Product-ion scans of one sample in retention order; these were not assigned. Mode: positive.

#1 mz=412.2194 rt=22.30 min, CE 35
strong (>30%): 394.8702 376.9632
medium (5-30%): 394.2251

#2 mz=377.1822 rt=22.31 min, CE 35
strong (>30%): 358.9657 231.0361
medium (5-30%): 358.3040 340.8878 315.1851 127.1104
weak (<5%): 237.0548 213.0535 187.1185

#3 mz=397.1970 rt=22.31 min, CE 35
strong (>30%): 379.0397 378.4020
medium (5-30%): 360.8446 231.1385
weak (<5%): 376.7721 342.8406

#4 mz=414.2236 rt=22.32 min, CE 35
strong (>30%): 396.9072
medium (5-30%): 396.2660 379.0635 378.2420
weak (<5%): 395.4358

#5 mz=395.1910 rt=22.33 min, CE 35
strong (>30%): 376.8884
medium (5-30%): 358.9062
weak (<5%): 231.1315

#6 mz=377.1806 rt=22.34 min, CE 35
strong (>30%): 358.9393 231.0254
medium (5-30%): 341.1495 315.1183 127.0993

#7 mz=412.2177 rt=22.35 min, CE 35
strong (>30%): 394.8850
medium (5-30%): 394.1254 377.0017 376.2256

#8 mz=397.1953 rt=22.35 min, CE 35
strong (>30%): 379.0322 378.2384
medium (5-30%): 361.2288 231.0452
weak (<5%): 387.9025 342.7882

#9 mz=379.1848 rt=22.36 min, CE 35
strong (>30%): 360.9815 231.0706
medium (5-30%): 360.2653 342.8846 341.6964 319.1436 317.2059 310.7569 271.2412 233.1799 187.1631 127.1226
weak (<5%): 358.0388 334.7484 318.3851 311.7428 272.2532 243.1957 238.9989 214.9680 213.2010

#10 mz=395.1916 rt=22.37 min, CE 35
strong (>30%): 376.8718
medium (5-30%): 358.9662
weak (<5%): 231.1444

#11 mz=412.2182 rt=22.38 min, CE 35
strong (>30%): 394.8862
medium (5-30%): 394.0204 377.1025
weak (<5%): 376.3670 353.3643

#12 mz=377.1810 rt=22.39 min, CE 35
strong (>30%): 359.0943 358.4221 231.0780
medium (5-30%): 340.8906 317.3444 315.3193 187.0286 127.1116
weak (<5%): 313.1698 255.1215 248.9659 237.0216 213.2153

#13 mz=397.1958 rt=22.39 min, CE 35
strong (>30%): 378.8416
medium (5-30%): 360.9277
weak (<5%): 376.2894 231.0970

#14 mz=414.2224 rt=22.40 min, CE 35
strong (>30%): 396.9380 378.8841
medium (5-30%): 405.0280 396.1024
weak (<5%): 392.4132 373.1882 325.3525

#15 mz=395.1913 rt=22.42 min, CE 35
strong (>30%): 376.8316
medium (5-30%): 358.8840
weak (<5%): 249.0040 231.0913 147.1530 145.0763

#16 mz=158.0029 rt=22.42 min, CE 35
strong (>30%): 117.0116
medium (5-30%): 107.0488

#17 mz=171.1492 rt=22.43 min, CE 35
strong (>30%): 153.1022 130.0865 77.0958
medium (5-30%): 156.0943 150.0775 143.0616 125.1425 115.0699 111.0931 101.1078 95.1295 57.0835
weak (<5%): 162.1597 127.0339

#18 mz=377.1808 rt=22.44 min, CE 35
strong (>30%): 359.0044 231.1324
medium (5-30%): 367.2618 358.3369 340.9065 317.0557 315.2175 249.1109 237.1875 127.1466
weak (<5%): 340.2006 331.1992 314.1061 129.1392

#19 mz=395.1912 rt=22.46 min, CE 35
strong (>30%): 376.8197
medium (5-30%): 375.8890 358.9344 248.8546 230.9248
weak (<5%): 144.8742 129.1546

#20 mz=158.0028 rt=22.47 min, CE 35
strong (>30%): 117.0207
medium (5-30%): 107.0008

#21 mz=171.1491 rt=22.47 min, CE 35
strong (>30%): 153.1141 143.1467 130.0842
medium (5-30%): 154.0845 135.1353 129.1192 127.1052 125.1324 113.0609 109.0679 101.0938 92.9954
weak (<5%): 157.1809 155.9907 151.1110 123.1413 83.0440 67.0806

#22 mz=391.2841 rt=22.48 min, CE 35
strong (>30%): 279.0262 149.0407
medium (5-30%): 381.8696 260.1493 167.0954
weak (<5%): 373.2419

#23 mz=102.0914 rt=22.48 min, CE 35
strong (>30%): 90.3392 81.5673
medium (5-30%): 60.1298

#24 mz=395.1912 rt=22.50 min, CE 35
strong (>30%): 376.6775
medium (5-30%): 375.7818 249.0628 230.9086
weak (<5%): 358.8651 128.9840

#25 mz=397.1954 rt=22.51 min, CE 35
strong (>30%): 378.8956 377.9275 248.9041 231.0853
medium (5-30%): 387.2794 375.6772 361.1138 358.9947 356.2090 350.3833 341.1002 310.1571 250.7933 233.0522 232.0219 129.0711
weak (<5%): 358.0596 335.0954 311.0487 149.1014 127.0605

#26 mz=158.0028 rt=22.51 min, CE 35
strong (>30%): 117.0047
medium (5-30%): 107.0382

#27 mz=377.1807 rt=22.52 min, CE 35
strong (>30%): 359.2301 248.9697 230.8010 129.1250
medium (5-30%): 368.4339 341.3682 317.2255 312.9341 247.9137 221.0348 145.0659 126.9175
weak (<5%): 361.3015 344.8849 331.7304 331.0870 316.3472 315.1870 237.1698 212.8928 111.1042 109.0480

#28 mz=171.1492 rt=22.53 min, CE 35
strong (>30%): 89.1257
medium (5-30%): 153.1160 72.0604

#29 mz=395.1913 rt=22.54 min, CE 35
strong (>30%): 248.8686 230.9787
medium (5-30%): 378.1317 359.0016 358.2671 147.1496 129.1413 127.1620
weak (<5%): 385.8315 353.8376 340.7290 333.1688 247.2432

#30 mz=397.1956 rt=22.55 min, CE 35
strong (>30%): 378.3917 376.7149
medium (5-30%): 379.2561 375.9117 373.9674 355.8098 310.1389 251.0656 248.9903 232.8578 230.9358 129.1595
weak (<5%): 387.7259 373.2952 361.1021 358.4255 351.1203

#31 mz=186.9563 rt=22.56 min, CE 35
strong (>30%): 145.9415
medium (5-30%): 163.9784 142.9295 129.0696 125.0269 115.0130 97.0053

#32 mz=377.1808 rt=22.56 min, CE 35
strong (>30%): 359.0417 249.1193 230.9567 129.1098
medium (5-30%): 367.4464 361.1192 356.2430 354.3472 341.1589 336.7166 331.2433 318.2005 317.1432 310.0783 250.0097 246.0375 212.9942 145.1439 127.0232
weak (<5%): 332.8220 307.3721 280.1566

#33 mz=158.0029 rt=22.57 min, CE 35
strong (>30%): 116.9902
medium (5-30%): 107.0724

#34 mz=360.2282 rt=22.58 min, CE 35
strong (>30%): 273.1272 231.0845 205.0614 188.1169 187.2196 159.1083
medium (5-30%): 342.2162 341.0115 301.1791 274.2443 256.1624 255.1535 232.1678 206.0339 189.1837 185.1056 160.1974 146.0849 132.1342 130.1383
weak (<5%): 283.0446 213.1773

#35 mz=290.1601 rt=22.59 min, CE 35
strong (>30%): 234.1008

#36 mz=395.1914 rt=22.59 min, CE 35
strong (>30%): 376.9752 376.1848 249.0146
medium (5-30%): 359.0943 231.0456
weak (<5%): 333.1917 248.2160 127.1115

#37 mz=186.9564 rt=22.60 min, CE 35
strong (>30%): 145.9399
medium (5-30%): 163.8639 143.0575 129.0093 125.0478 114.9702 97.0316
weak (<5%): 169.0997

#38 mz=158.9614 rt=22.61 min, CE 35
strong (>30%): 97.0012
medium (5-30%): 129.0445 118.1147 117.0082 115.0409
weak (<5%): 101.0522

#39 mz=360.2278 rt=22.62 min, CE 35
strong (>30%): 273.1216 231.0712 205.1141 188.0791 159.0726
medium (5-30%): 301.1484 274.1347 256.1787 255.1482 189.1814 187.1373 185.0923 170.1665 160.2007 146.1930 130.1049
weak (<5%): 283.1222 257.2015 232.1533 206.1735 169.0969 124.1637

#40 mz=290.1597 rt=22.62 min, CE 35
strong (>30%): 234.0862

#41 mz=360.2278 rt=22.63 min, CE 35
strong (>30%): 274.2385 273.1154 231.1250 205.0641 188.1269 187.2274 159.1277
medium (5-30%): 302.2259 301.1497 284.1621 257.2586 256.1129 255.1644 232.0881 206.0413 189.0842 186.1156 185.0642 160.1886 146.1386 132.1742 130.1546

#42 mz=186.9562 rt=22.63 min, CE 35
strong (>30%): 145.9581 114.9852
medium (5-30%): 169.1947 163.9663 142.9156 129.0527 124.9946 97.0513

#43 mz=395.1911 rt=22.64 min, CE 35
strong (>30%): 377.0588 376.3442 249.0587
medium (5-30%): 386.3965 341.0413 230.9518 147.0793 129.0681
weak (<5%): 378.0429 359.4003 332.9938

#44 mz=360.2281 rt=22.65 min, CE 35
strong (>30%): 273.1364 231.0959 205.0735 188.1089 187.1815 159.1604
medium (5-30%): 301.1171 274.1824 256.1135 255.1526 232.0705 189.1942 185.1341 170.1126 160.1627 146.0376 132.1094
weak (<5%): 314.1343 302.3193 283.2441 206.2023 169.1914

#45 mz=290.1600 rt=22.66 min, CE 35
strong (>30%): 234.1021

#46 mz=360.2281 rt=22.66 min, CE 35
strong (>30%): 273.1412 231.1250 205.1380 188.1643 159.1635
medium (5-30%): 301.1242 274.1714 256.1640 255.1968 232.1537 189.1287 187.1739 185.1441 160.1427 146.1412 130.1310
weak (<5%): 314.1855 302.1417 283.1641 206.2377 170.1568 169.1990

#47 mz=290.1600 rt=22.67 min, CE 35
strong (>30%): 235.1183 234.0814
weak (<5%): 272.9895

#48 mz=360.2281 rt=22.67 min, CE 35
strong (>30%): 275.2535 274.2353 273.1517 232.0609 206.0856 189.1020 188.1425 160.1235 159.1657
medium (5-30%): 303.1542 302.1714 257.1933 256.1214 233.1302 231.0280 205.0158 190.0819 187.1098 186.0841 185.0811 132.0940 130.0973

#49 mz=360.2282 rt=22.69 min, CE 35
strong (>30%): 273.1365 231.1116 205.1319 188.0840 159.1236
medium (5-30%): 301.1686 274.1562 256.1775 255.1490 189.2112 187.2189 185.1681 160.1844 146.0943
weak (<5%): 314.1281 302.2496 283.1495 232.2442 206.2236 195.1666 169.0846

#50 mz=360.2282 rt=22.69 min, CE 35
strong (>30%): 273.1894 231.0904 205.1189 188.1124 159.1758
medium (5-30%): 301.1116 274.1848 256.1873 255.1551 232.1283 189.1152 187.1823 185.0833 160.1713 146.1192 130.1627
weak (<5%): 314.2338 284.1660 283.1274 206.2154 186.1965 170.1565

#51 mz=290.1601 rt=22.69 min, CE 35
strong (>30%): 234.1065

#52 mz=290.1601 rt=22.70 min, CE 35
strong (>30%): 235.1264 234.0652

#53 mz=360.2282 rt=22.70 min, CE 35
strong (>30%): 275.2017 274.1785 273.1386 256.1381 233.0834 232.1176 206.0875 189.1178 188.1793 187.1838 160.1439 159.1561
medium (5-30%): 303.1360 302.0939 257.1661 231.1259 207.1060 205.0413 190.1114 186.1254 185.1693 132.1575

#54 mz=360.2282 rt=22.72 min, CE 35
strong (>30%): 273.1366 231.1273 205.1526 188.1126 159.1429
medium (5-30%): 301.1867 283.1454 274.2266 256.2001 255.1140 232.1071 189.1599 187.1255 185.1572 160.1789 146.0489 132.1329
weak (<5%): 284.0999 206.1757 186.0567 170.1947 114.0975

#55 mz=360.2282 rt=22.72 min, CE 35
strong (>30%): 274.1851 273.2110 231.0986 205.0721 188.1371 159.1205
medium (5-30%): 302.2570 301.1360 256.1159 255.1431 232.0939 206.1044 189.1056 187.1115 186.1060 185.1606 146.1334 132.1535 130.0836
weak (<5%): 314.1371 283.1499 257.1401

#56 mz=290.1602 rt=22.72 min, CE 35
strong (>30%): 234.0727

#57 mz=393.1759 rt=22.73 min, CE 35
strong (>30%): 374.9662 374.2758 145.0560
medium (5-30%): 357.1656 330.2087 315.1915 272.2322 271.1194 231.1736 229.2634 215.1439 174.1504 173.0849 149.1376 127.0034
weak (<5%): 346.2654 339.1678 331.1627 287.2014 248.9332 213.1134

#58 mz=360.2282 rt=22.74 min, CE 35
strong (>30%): 275.2226 274.2326 273.1721 256.1630 232.0860 206.0514 190.1700 189.0577 188.1810 160.1382 159.1588
medium (5-30%): 303.1538 302.1613 257.2083 233.0783 231.1923 207.1677 205.0960 186.1151 185.1278 133.1760 132.1598

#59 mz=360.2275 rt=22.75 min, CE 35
strong (>30%): 273.2039 231.1160 205.0446 188.1333 159.1021
medium (5-30%): 301.0696 274.2663 256.1668 255.1057 232.1335 206.0959 189.1157 185.0812 160.1368 146.1027 132.1581 130.1465
weak (<5%): 283.2693 195.0866 186.1499 170.2087 118.1267

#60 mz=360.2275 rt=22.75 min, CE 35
strong (>30%): 273.1799 231.0852 205.1070 188.1708 159.1535
medium (5-30%): 301.0818 274.2741 256.2093 255.1622 232.1343 189.1059 185.1116 160.1638 146.1019 132.1380 130.1655
weak (<5%): 314.1874 302.2128 283.1311 206.1245 186.2037 170.1864

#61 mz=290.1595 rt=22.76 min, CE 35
strong (>30%): 234.1003

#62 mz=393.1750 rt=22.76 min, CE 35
strong (>30%): 375.0915 374.3980 145.1666
medium (5-30%): 356.9621 271.1370 249.0430 231.0288 215.1857 174.1611 127.1089
weak (<5%): 346.3107 339.1689 331.2193 315.2584 213.0793

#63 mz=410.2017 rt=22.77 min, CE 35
strong (>30%): 392.9060
medium (5-30%): 392.1999 374.9789

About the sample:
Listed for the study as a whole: Physcomitrium patens, blank sample
Acquired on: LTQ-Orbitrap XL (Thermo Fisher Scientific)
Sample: tissue: gametophore; treatment: 18O treatment; organism: Physcomitrium patens; strain: Gransden
Dataset: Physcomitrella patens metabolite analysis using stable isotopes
